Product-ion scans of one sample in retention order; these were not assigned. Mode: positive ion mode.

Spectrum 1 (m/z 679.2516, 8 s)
mass: [337.104,338.107,365.135,366.138,367.139]
relInt: [49,10,100,20,4]

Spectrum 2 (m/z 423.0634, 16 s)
mass: [185.041,203.052,365.105,366.107,367.109]
relInt: [7,25,100,12,3]

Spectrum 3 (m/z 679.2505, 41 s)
mass: [337.104,338.106,365.136,366.138,367.145]
relInt: [48,7,100,19,4]

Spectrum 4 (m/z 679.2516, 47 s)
mass: [337.103,338.106,365.135,366.139,367.144]
relInt: [52,9,100,21,4]

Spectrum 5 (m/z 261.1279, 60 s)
mass: [105.033,118.045,125.096,151.073,159.031,171.085,173.047,180.090,199.062,215.018,217.073,218.077,235.084,261.128]
relInt: [5,13,6,5,8,31,7,29,13,5,23,6,7,100]

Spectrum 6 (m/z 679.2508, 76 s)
mass: [337.103,338.107,365.135,366.138,367.142]
relInt: [51,11,100,23,4]

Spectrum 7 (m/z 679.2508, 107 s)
mass: [337.104,338.106,365.135,366.138]
relInt: [49,13,100,24]

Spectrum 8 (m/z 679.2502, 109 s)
mass: [337.103,338.105,365.134,366.137]
relInt: [44,10,100,23]

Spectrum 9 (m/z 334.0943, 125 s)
mass: [105.033,149.059,150.062]
relInt: [28,100,12]

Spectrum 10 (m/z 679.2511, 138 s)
mass: [337.103,338.107,365.134,366.138,367.144]
relInt: [57,16,100,22,3]

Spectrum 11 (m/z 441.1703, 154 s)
mass: [105.032,149.060,181.051,204.072,205.081,215.019,233.077,279.093,285.061,334.090,399.074,441.172]
relInt: [7,7,5,10,5,7,12,5,5,5,5,100]

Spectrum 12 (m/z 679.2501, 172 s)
mass: [337.102,338.106,365.134,366.137]
relInt: [49,12,100,22]

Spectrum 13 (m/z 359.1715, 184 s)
mass: [105.033,106.036,163.075,181.048,197.050,199.063,215.057,217.073,218.075,233.069,235.083,236.087]
relInt: [25,4,33,7,4,30,11,75,5,14,100,7]

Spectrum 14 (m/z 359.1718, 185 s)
mass: [91.056,105.033,137.061,161.059,163.074,164.080,181.051,189.084,197.046,199.065,215.059,217.072,233.069,235.082,255.100,267.046]
relInt: [6,82,6,7,100,15,9,7,9,16,23,53,25,67,6,6]

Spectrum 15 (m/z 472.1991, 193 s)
mass: [158.082,171.089,197.110,227.122,233.088,247.082,258.081,261.109,267.153,275.075,390.230,391.231,408.240,426.199,454.189,455.191,456.186,472.199]
relInt: [5,4,2,2,1,2,2,3,2,2,5,2,4,3,44,11,3,100]

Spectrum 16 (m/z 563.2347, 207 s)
mass: [149.063,245.069,247.093,248.097,249.067,251.122,253.139,263.078,267.156,289.098,301.096,317.063,319.106,320.104,321.125,337.102,338.107,365.134]
relInt: [6,5,100,9,7,10,10,14,11,5,17,5,38,6,9,51,9,12]

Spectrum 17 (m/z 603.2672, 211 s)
mass: [227.057,245.068,263.078,264.082,281.089,415.162,416.165,417.168,433.172]
relInt: [7,26,61,5,4,100,21,4,5]

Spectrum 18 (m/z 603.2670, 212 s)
mass: [181.049,227.058,245.068,263.078,264.081,281.088,415.162,416.165,417.166,433.173]
relInt: [4,9,29,71,7,5,100,20,4,6]

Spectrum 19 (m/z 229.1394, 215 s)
mass: [105.033,109.102,137.090,149.058,153.022,215.022,229.138]
relInt: [15,9,5,9,7,5,100]

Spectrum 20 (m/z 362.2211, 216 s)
mass: [73.031,89.059,105.032,106.038,119.085,125.093,133.084,137.061,163.074,164.075,197.010,215.020,301.094,345.180]
relInt: [11,18,71,5,5,5,8,8,100,14,5,6,5,5]

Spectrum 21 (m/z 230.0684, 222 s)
mass: [77.040,95.049,105.034,106.037,145.016,149.059,150.063,160.989,163.026,179.000,181.037,197.011,198.014,215.021,216.024]
relInt: [9,11,100,7,3,60,6,13,5,31,4,52,3,79,5]

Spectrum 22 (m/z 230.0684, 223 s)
mass: [77.040,95.049,105.033,106.037,117.001,119.001,145.015,149.058,150.062,160.990,163.026,179.000,197.010,198.014,215.021,216.025]
relInt: [7,10,100,8,3,4,3,55,5,16,6,30,51,4,82,5]

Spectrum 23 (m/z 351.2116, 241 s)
mass: [105.035,120.082,140.069,149.058,197.011,215.021,267.050,285.066,333.200,349.197,351.212]
relInt: [14,5,5,10,6,10,5,9,6,31,100]

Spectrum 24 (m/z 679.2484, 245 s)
mass: [337.103,338.107,365.135,366.138,367.140,633.219]
relInt: [49,10,100,23,3,4]

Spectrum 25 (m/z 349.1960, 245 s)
mass: [105.033,119.085,149.057,153.089,215.022,245.116,249.108,347.182,349.197]
relInt: [15,6,20,8,14,9,6,7,100]

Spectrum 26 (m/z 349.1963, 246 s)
mass: [105.033,119.078,147.076,149.060,153.088,197.007,215.024,245.113,333.203,347.146,347.178,349.196]
relInt: [26,5,7,7,6,8,12,21,7,7,9,100]

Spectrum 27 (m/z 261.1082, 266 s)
mass: [105.034,145.103,215.023,216.024,261.108]
relInt: [12,6,5,5,100]

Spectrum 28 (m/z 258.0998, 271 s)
mass: [95.049,105.033,106.036,160.991,163.074,164.077,179.000,197.011,215.021,216.024,233.032]
relInt: [3,100,8,9,39,5,18,34,46,3,3]

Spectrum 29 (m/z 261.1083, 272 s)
mass: [95.048,105.034,106.037,131.001,133.016,160.988,179.000,180.004,197.011,198.016,199.011,201.005,215.020,216.025,217.023,219.016,229.039,261.108]
relInt: [2,10,6,2,3,7,16,3,18,7,3,5,34,10,2,5,2,100]

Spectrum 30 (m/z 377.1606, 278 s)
mass: [105.033,145.069,160.990,179.000,191.058,197.011,197.082,198.014,206.086,209.067,215.021,216.024,258.100,259.103,277.074,295.083,296.088,313.094]
relInt: [27,9,10,22,12,43,20,5,14,12,63,7,100,5,9,52,6,27]

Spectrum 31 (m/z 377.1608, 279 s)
mass: [105.033,145.070,149.058,154.076,160.989,179.000,191.058,197.012,197.081,206.088,209.066,215.022,258.100,259.102,277.074,295.083,296.090,313.094]
relInt: [24,10,12,6,8,27,14,41,23,14,10,71,100,6,11,50,7,26]

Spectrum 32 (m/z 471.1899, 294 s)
mass: [149.058,158.152,197.012,215.018,227.053,233.077,234.075,245.069,259.091,261.107,262.112,263.079,264.082,283.079,301.095,302.100,319.104,471.190]
relInt: [9,9,8,12,10,22,11,57,10,100,15,82,12,9,52,10,30,84]

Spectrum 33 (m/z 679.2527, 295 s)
mass: [285.098,337.105,338.107,351.211,365.135,366.139,367.136]
relInt: [6,46,10,3,100,22,3]

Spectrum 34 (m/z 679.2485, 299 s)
mass: [285.100,337.104,338.104,351.215,365.135,366.140,367.115]
relInt: [11,67,12,7,100,21,16]

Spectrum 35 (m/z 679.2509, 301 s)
mass: [247.083,285.099,337.103,338.106,351.214,365.135,366.139,367.115,385.193]
relInt: [5,6,62,11,7,100,27,14,4]

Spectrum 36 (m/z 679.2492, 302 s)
mass: [337.104,338.107,365.135,366.139,367.139,387.205]
relInt: [55,11,100,24,4,3]

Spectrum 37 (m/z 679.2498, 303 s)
mass: [337.103,338.108,365.135,366.139,367.139,387.204]
relInt: [56,11,100,22,4,4]

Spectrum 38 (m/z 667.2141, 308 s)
mass: [337.103,338.107,353.099,354.102]
relInt: [50,11,100,18]

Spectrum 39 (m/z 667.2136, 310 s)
mass: [337.103,338.107,353.099,354.102,355.105]
relInt: [43,12,100,20,3]

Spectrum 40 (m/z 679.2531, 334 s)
mass: [337.104,338.108,365.135,366.141,367.142,385.190]
relInt: [60,9,100,23,3,8]

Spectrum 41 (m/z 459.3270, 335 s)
mass: [105.032,125.097,149.056,163.075,215.022,247.084,267.058,280.259,457.256,457.310,459.327]
relInt: [4,4,15,4,5,4,4,4,4,6,100]

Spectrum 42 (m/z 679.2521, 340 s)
mass: [337.103,338.106,365.101,365.135,366.137,367.142]
relInt: [51,9,27,100,22,3]

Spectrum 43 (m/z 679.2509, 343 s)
mass: [337.104,338.108,365.101,365.135,366.138,367.144]
relInt: [48,10,23,100,22,3]

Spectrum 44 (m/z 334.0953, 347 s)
mass: [105.034,149.059,150.062,179.003,197.012,215.022]
relInt: [25,100,12,4,3,6]

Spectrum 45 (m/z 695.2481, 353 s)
mass: [337.104,338.104,369.196,381.131,382.133]
relInt: [23,4,3,100,23]

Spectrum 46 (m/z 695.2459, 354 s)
mass: [337.103,338.107,369.193,371.211,381.130,382.133,693.444]
relInt: [36,7,5,4,100,24,4]

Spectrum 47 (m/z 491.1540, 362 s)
mass: [105.033,149.059,150.062,179.001,197.011,215.022,267.053,285.064,334.096,335.098,345.064,371.080,389.091,475.107,476.110]
relInt: [39,61,6,4,6,9,6,8,100,10,3,11,9,28,8]

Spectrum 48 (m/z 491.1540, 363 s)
mass: [105.033,149.059,150.062,179.001,197.011,215.022,267.053,285.063,334.096,335.099,345.064,371.080,389.090,475.106,476.109]
relInt: [37,59,6,3,7,9,6,8,100,10,3,12,8,28,8]

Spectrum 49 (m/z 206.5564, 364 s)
mass: [77.039,95.049,105.034,106.037,150.983,160.989,168.994,179.003,184.005,197.011,198.014]
relInt: [24,23,88,10,10,26,8,35,5,100,7]

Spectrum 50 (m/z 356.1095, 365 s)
mass: [105.033,119.049,149.059,179.002,197.010,215.022,285.066,311.078]
relInt: [44,10,100,4,7,13,4,6]

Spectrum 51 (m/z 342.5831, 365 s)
mass: [77.040,95.050,105.034,106.037,149.059,150.062,150.982,163.075,164.077,168.993,194.974,195.010,197.010,212.985,215.022,238.997,283.024]
relInt: [3,6,100,12,48,5,10,50,6,5,4,4,3,9,6,8,15]

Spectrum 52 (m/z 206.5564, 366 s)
mass: [77.039,95.051,105.035,117.001,160.990,168.998,179.000,197.012,198.017]
relInt: [11,9,100,14,18,7,38,85,11]

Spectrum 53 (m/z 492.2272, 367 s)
mass: [105.033,149.059,150.062,179.001,197.010,215.022,267.054,273.074,285.063,334.096,335.100,345.065,371.079,389.090,475.105,476.110]
relInt: [34,62,6,4,6,8,5,3,9,100,9,3,11,8,26,8]

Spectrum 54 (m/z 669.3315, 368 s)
mass: [229.073,247.083,261.101,337.105,353.075,353.198,354.077,355.219,371.210,372.212,373.225,374.227,389.219,391.237,392.239,399.076,667.307,669.330]
relInt: [9,10,12,18,20,21,7,14,66,10,100,18,18,36,8,6,9,16]

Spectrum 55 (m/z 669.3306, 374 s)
mass: [261.099,337.103,338.107,353.194,355.215,371.210,373.225,374.228,389.220,391.236,392.238,669.330]
relInt: [4,33,7,3,23,10,100,15,3,34,5,18]

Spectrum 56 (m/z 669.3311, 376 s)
mass: [215.058,229.073,233.068,247.086,337.104,338.107,353.199,355.213,371.209,372.214,373.225,374.227,389.222,391.236,511.164,525.180,667.316,669.328]
relInt: [14,14,41,27,74,15,23,29,68,18,100,22,12,39,36,17,16,20]

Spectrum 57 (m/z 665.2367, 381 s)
mass: [337.104,338.107,351.120,352.124]
relInt: [69,14,100,18]

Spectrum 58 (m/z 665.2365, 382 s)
mass: [337.104,338.108,351.120,352.122,371.211]
relInt: [77,17,100,19,3]

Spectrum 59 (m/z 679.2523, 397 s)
mass: [337.104,338.107,365.135,366.139]
relInt: [100,20,61,13]

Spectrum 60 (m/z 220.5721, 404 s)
mass: [77.039,95.049,105.012,105.034,106.038,132.973,150.984,151.987,160.991,164.969,168.993,179.000,197.011,198.016,214.977,215.022,216.026,217.025]
relInt: [3,8,3,92,5,3,25,5,16,4,10,28,73,6,4,100,8,3]

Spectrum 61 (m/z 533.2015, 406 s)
mass: [105.033,106.037,149.059,163.075,164.078,197.012,215.022,301.109,319.048,362.127,363.131,381.101,399.111,400.115,503.138,504.142,521.148,522.152]
relInt: [79,7,7,100,12,8,13,28,4,72,8,13,48,11,81,23,24,8]

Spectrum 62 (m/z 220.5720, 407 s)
mass: [56.969,77.042,95.050,105.034,106.037,117.002,150.984,160.990,168.990,169.993,179.001,184.005,187.002,197.010,198.015,215.021,216.025]
relInt: [5,10,12,98,8,4,17,11,10,4,26,3,3,62,7,100,6]

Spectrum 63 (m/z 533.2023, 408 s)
mass: [105.034,106.037,149.059,163.075,164.078,197.012,215.022,301.109,319.049,362.128,363.131,381.101,399.112,400.114,503.139,504.141,521.149,522.152]
relInt: [85,6,7,100,11,8,13,30,10,76,9,14,53,12,85,25,31,9]

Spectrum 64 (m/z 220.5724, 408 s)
mass: [77.040,95.050,105.034,106.034,150.984,160.991,168.994,179.002,196.973,197.012,215.022,216.024]
relInt: [6,14,100,4,18,18,6,35,4,52,83,5]

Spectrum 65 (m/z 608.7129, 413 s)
mass: [89.061,121.065,124.082,133.086,144.077,147.080,165.091,166.090,177.113,188.103,221.137,247.206,291.233,407.205,451.234,495.259,605.427,606.432]
relInt: [58,25,12,67,32,14,18,33,32,15,17,55,24,27,32,21,100,61]

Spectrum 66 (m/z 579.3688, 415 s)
mass: [89.061,121.066,133.088,144.079,147.082,165.093,166.093,177.114,188.104,221.138,247.208,291.237,366.142,407.210,451.239,452.243,495.262,539.295]
relInt: [61,38,100,27,15,14,20,52,18,13,44,15,14,32,35,12,31,19]

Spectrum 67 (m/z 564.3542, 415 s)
mass: [89.061,121.066,133.088,144.079,177.114,247.209,291.236,307.268,321.286,407.210,449.371,451.238,495.265,543.488,561.407,561.498,562.411,562.500]
relInt: [23,15,24,7,13,14,9,7,7,10,6,11,8,8,100,70,36,34]

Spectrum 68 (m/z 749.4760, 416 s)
mass: [89.063,102.071,121.068,133.089,144.081,165.095,166.095,177.116,188.108,247.211,291.239,407.216,451.242,495.269,746.462,746.967,747.471,749.471]
relInt: [6,2,2,12,4,3,4,6,2,6,5,2,2,2,7,6,3,100]

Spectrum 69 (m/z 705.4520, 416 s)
mass: [89.063,121.068,124.084,133.089,144.081,165.095,166.094,177.116,247.212,291.239,365.146,366.148,407.216,451.243,702.434,702.939,703.439,705.444]
relInt: [6,3,2,11,3,2,3,5,7,5,44,8,2,3,7,5,3,100]

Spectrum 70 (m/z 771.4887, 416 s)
mass: [89.062,121.068,133.089,144.081,165.094,166.094,177.116,188.107,221.144,247.212,248.215,291.239,407.215,451.243,768.474,768.987,769.489,771.485]
relInt: [6,2,12,3,2,4,7,3,2,8,2,6,3,3,7,7,4,100]

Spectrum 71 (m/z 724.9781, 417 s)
mass: [89.063,121.067,124.084,133.089,144.081,147.085,165.095,166.094,177.116,188.108,221.143,247.211,248.216,291.240,365.147,407.215,451.245,495.270]
relInt: [48,20,13,100,26,12,17,22,51,15,13,58,12,43,16,20,20,15]

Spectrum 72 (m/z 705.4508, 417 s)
mass: [89.063,102.071,121.068,133.090,144.081,165.095,166.095,177.117,247.213,291.240,365.147,366.151,407.217,451.244,702.437,702.940,703.444,705.446]
relInt: [7,2,3,10,3,2,2,4,6,4,26,5,2,2,7,5,3,100]

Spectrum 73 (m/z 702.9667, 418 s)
mass: [87.048,89.063,121.068,124.084,133.089,144.081,147.085,165.096,166.095,177.117,188.108,221.145,247.213,291.240,365.147,407.216,451.245,495.271]
relInt: [13,44,28,11,97,34,16,19,25,43,11,12,66,47,100,20,23,14]

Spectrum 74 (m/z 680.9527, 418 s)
mass: [89.063,121.068,124.084,133.090,144.082,165.096,166.095,177.117,188.108,247.212,291.241,337.114,338.117,365.146,366.150,407.215,451.242,495.273]
relInt: [21,14,7,37,9,7,10,18,6,25,18,41,8,100,22,9,8,7]

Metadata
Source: Homo sapiens
Mass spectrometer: maXis
Preparation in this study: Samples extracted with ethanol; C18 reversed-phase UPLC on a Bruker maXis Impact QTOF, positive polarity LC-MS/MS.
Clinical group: healthy late preterm infant
Method: C18 RP-UPLC maXis Impact positive mode
Material: oral cavity swab
Keywords: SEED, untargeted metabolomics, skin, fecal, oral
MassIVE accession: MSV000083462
